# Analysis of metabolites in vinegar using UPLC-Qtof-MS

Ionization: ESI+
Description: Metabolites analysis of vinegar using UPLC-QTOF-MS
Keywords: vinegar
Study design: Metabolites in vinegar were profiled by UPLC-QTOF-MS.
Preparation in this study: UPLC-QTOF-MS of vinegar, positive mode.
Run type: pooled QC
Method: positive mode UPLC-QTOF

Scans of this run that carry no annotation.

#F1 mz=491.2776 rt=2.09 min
Mass | 57.074 | 109.098 | 155.013 | 211.098 | 240.280 | 283.212 | 337.280
abundance | 8 | 11 | 25 | 20 | 5 | 6 | 100

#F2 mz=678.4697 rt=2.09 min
Mass | 184.073 | 676.457 | 678.477
abundance | 41 | 11 | 100

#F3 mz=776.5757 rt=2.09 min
Mass | 184.073 | 185.077 | 385.278 | 387.289 | 387.307 | 390.281 | 510.291 | 635.583 | 678.475 | 758.571 | 776.586
abundance | 24 | 1 | 1 | 3 | 1 | 2 | 1 | 1 | 10 | 21 | 100

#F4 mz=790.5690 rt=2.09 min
Mass | 184.074 | 185.077 | 186.075 | 387.295 | 649.541 | 650.437 | 690.478 | 731.497 | 758.562 | 772.557 | 776.582 | 788.127 | 790.580
abundance | 20 | 1 | 1 | 1 | 1 | 1 | 1 | 2 | 4 | 17 | 20 | 1 | 100

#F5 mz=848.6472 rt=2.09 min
Mass | 184.073 | 549.496 | 731.488 | 772.517 | 772.555 | 789.481 | 789.517 | 790.575 | 790.645 | 821.516 | 830.581 | 848.635
abundance | 17 | 2 | 5 | 3 | 26 | 9 | 4 | 100 | 11 | 2 | 3 | 32

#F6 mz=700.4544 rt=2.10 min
Mass | 87.043 | 177.109 | 184.076 | 337.272 | 364.255 | 517.386 | 559.511 | 591.354 | 641.372 | 679.403 | 679.443 | 696.428 | 696.452 | 700.455
abundance | 1 | 2 | 22 | 9 | 7 | 3 | 1 | 2 | 14 | 8 | 1 | 1 | 5 | 100

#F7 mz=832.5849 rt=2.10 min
Mass | 184.074 | 649.523 | 771.499 | 773.518 | 830.575 | 832.593
abundance | 12 | 1 | 1 | 2 | 12 | 100

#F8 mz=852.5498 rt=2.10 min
Mass | 184.073 | 836.621 | 852.559
abundance | 6 | 100 | 22

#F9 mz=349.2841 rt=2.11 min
Mass | 57.065 | 70.065 | 83.089 | 113.096 | 119.082 | 137.068 | 140.117 | 153.105 | 181.099 | 195.109 | 201.092 | 238.256 | 278.220 | 284.333 | 296.234 | 321.296 | 349.286
abundance | 2 | 2 | 2 | 3 | 2 | 5 | 2 | 3 | 19 | 2 | 2 | 5 | 2 | 54 | 14 | 6 | 100

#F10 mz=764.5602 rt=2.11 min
Mass | 184.072 | 185.078 | 186.075 | 337.283 | 623.474 | 623.503 | 623.552 | 676.425 | 676.450 | 705.496 | 764.569
abundance | 25 | 1 | 1 | 3 | 3 | 20 | 2 | 1 | 25 | 4 | 100

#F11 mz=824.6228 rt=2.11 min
Mass | 184.074 | 794.610
abundance | 16 | 100

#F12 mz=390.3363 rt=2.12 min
Mass | 67.054 | 69.066 | 81.068 | 91.053 | 93.067 | 95.084 | 97.061 | 99.043 | 105.065 | 107.085 | 109.101 | 117.075 | 119.083 | 119.093 | 121.105 | 129.072 | 131.084 | 133.098 | 147.121 | 157.100 | 171.105 | 188.084 | 198.137 | 288.203 | 309.281 | 331.270 | 336.239 | 336.253 | 344.269 | 354.253 | 355.255 | 368.345 | 368.371 | 368.416 | 372.263 | 390.339
abundance | 12 | 4 | 13 | 12 | 15 | 5 | 7 | 14 | 9 | 10 | 11 | 6 | 12 | 8 | 5 | 15 | 12 | 6 | 8 | 5 | 7 | 4 | 6 | 5 | 89 | 33 | 8 | 6 | 12 | 45 | 15 | 8 | 8 | 6 | 23 | 100

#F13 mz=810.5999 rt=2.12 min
Mass | 184.074 | 808.587 | 810.605
abundance | 18 | 13 | 100

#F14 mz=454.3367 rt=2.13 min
Mass | 67.055 | 81.067 | 85.100 | 87.041 | 89.057 | 99.114 | 103.039 | 109.101 | 119.074 | 120.075 | 121.081 | 121.098 | 131.067 | 133.087 | 147.064 | 163.094 | 175.097 | 177.112 | 191.103 | 209.158 | 239.151 | 251.142 | 280.164 | 297.162 | 307.263 | 366.342 | 413.271
abundance | 2 | 2 | 5 | 4 | 12 | 5 | 13 | 3 | 5 | 5 | 3 | 2 | 4 | 10 | 4 | 3 | 3 | 10 | 4 | 3 | 5 | 3 | 2 | 7 | 100 | 20 | 35

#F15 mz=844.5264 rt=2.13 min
Mass | 645.504 | 769.453 | 769.484 | 785.458 | 828.560 | 844.535
abundance | 4 | 3 | 11 | 8 | 100 | 46

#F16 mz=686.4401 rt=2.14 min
Mass | 89.056 | 133.086 | 175.093 | 177.109 | 184.075 | 221.084 | 221.133 | 265.166 | 267.181 | 342.999 | 343.011 | 343.025 | 355.061 | 357.053 | 357.069 | 402.985 | 429.087 | 430.084 | 431.079 | 431.102 | 627.391 | 635.385 | 652.425 | 652.468 | 686.435
abundance | 9 | 13 | 4 | 8 | 40 | 5 | 11 | 5 | 5 | 4 | 16 | 3 | 12 | 4 | 6 | 6 | 22 | 16 | 23 | 4 | 3 | 100 | 60 | 5 | 76

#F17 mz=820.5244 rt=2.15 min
Mass | 86.095 | 184.071 | 619.448 | 637.456 | 675.483 | 743.463 | 761.452 | 761.492 | 784.563 | 784.590 | 786.580 | 802.535 | 802.581 | 802.629 | 802.664 | 820.525
abundance | 1 | 8 | 1 | 2 | 1 | 6 | 17 | 3 | 1 | 1 | 1 | 21 | 5 | 14 | 1 | 100

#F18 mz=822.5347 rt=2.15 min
Mass | 184.072 | 549.490 | 637.460 | 675.531 | 704.484 | 761.449 | 763.460 | 763.512 | 763.538 | 808.590 | 820.527 | 820.585 | 820.627 | 822.544
abundance | 7 | 1 | 1 | 1 | 1 | 4 | 11 | 2 | 1 | 1 | 22 | 3 | 5 | 100

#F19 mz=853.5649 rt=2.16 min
Mass | 184.072 | 753.486 | 763.471 | 780.563 | 780.598 | 795.595 | 822.549 | 822.605 | 822.667 | 823.571 | 835.542 | 835.578 | 853.575
abundance | 14 | 7 | 22 | 6 | 3 | 5 | 100 | 33 | 5 | 26 | 11 | 16 | 86

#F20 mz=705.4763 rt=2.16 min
Mass | 184.074 | 676.454 | 676.485
abundance | 100 | 48 | 10

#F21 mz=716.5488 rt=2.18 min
Mass | 184.072 | 575.506 | 650.446
abundance | 50 | 28 | 100

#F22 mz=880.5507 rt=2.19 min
Mass | 184.073 | 222.091 | 341.131 | 452.200 | 536.312 | 724.440 | 734.463 | 735.463 | 765.488 | 782.565 | 782.584 | 820.482 | 824.557 | 824.600 | 824.672 | 863.580 | 880.558
abundance | 45 | 8 | 6 | 4 | 5 | 8 | 6 | 8 | 37 | 6 | 17 | 15 | 100 | 19 | 18 | 15 | 81

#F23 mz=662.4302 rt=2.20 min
Mass | 184.072 | 342.374
abundance | 100 | 58

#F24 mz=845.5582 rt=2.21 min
Mass | 184.072 | 623.470 | 623.504 | 623.526 | 623.555 | 705.460 | 764.469 | 764.504 | 764.530 | 764.574 | 764.622 | 764.651 | 772.539 | 786.580 | 787.646 | 790.541 | 790.569 | 790.602 | 827.525 | 827.563 | 827.614 | 827.626 | 845.558
abundance | 13 | 3 | 20 | 7 | 5 | 6 | 3 | 3 | 1 | 46 | 11 | 6 | 2 | 4 | 3 | 3 | 3 | 3 | 6 | 7 | 2 | 3 | 100

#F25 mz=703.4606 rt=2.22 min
Mass | 184.073 | 185.082 | 313.270 | 337.268 | 339.290 | 562.518 | 562.532 | 700.452 | 703.470
abundance | 35 | 3 | 1 | 10 | 3 | 5 | 2 | 8 | 100

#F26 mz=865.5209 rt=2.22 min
Mass | 184.075 | 583.456 | 597.503 | 625.509 | 625.534 | 707.451 | 707.467 | 707.505 | 721.474 | 766.549 | 767.530 | 780.552 | 806.511
abundance | 5 | 3 | 5 | 15 | 13 | 3 | 15 | 3 | 7 | 100 | 3 | 90 | 3

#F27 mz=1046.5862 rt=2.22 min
Mass | 184.071 | 758.574 | 759.576 | 780.534 | 780.573 | 865.492 | 865.538 | 1046.598
abundance | 7 | 100 | 13 | 7 | 16 | 13 | 9 | 6

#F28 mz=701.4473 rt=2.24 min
Mass | 184.073 | 230.248 | 309.188 | 337.281 | 338.269 | 364.264 | 454.382 | 560.513 | 637.354 | 642.383 | 674.441 | 679.412 | 696.398 | 696.420 | 696.448 | 696.478 | 701.456
abundance | 37 | 1 | 1 | 2 | 2 | 1 | 1 | 2 | 2 | 4 | 1 | 10 | 1 | 1 | 6 | 2 | 100

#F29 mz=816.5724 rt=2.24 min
Mass | 184.073 | 757.525 | 758.577 | 780.551 | 782.564 | 782.613 | 798.562 | 800.595 | 816.581
abundance | 14 | 1 | 2 | 1 | 6 | 2 | 7 | 22 | 100

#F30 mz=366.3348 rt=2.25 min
Mass | 55.055 | 67.054 | 69.070 | 81.068 | 95.084 | 109.099 | 119.083 | 121.096 | 133.098 | 161.132 | 162.132 | 212.122 | 244.214 | 248.190 | 307.266 | 358.293 | 358.369 | 366.332
abundance | 2 | 2 | 3 | 12 | 9 | 4 | 4 | 3 | 3 | 2 | 3 | 5 | 2 | 2 | 100 | 6 | 50 | 16
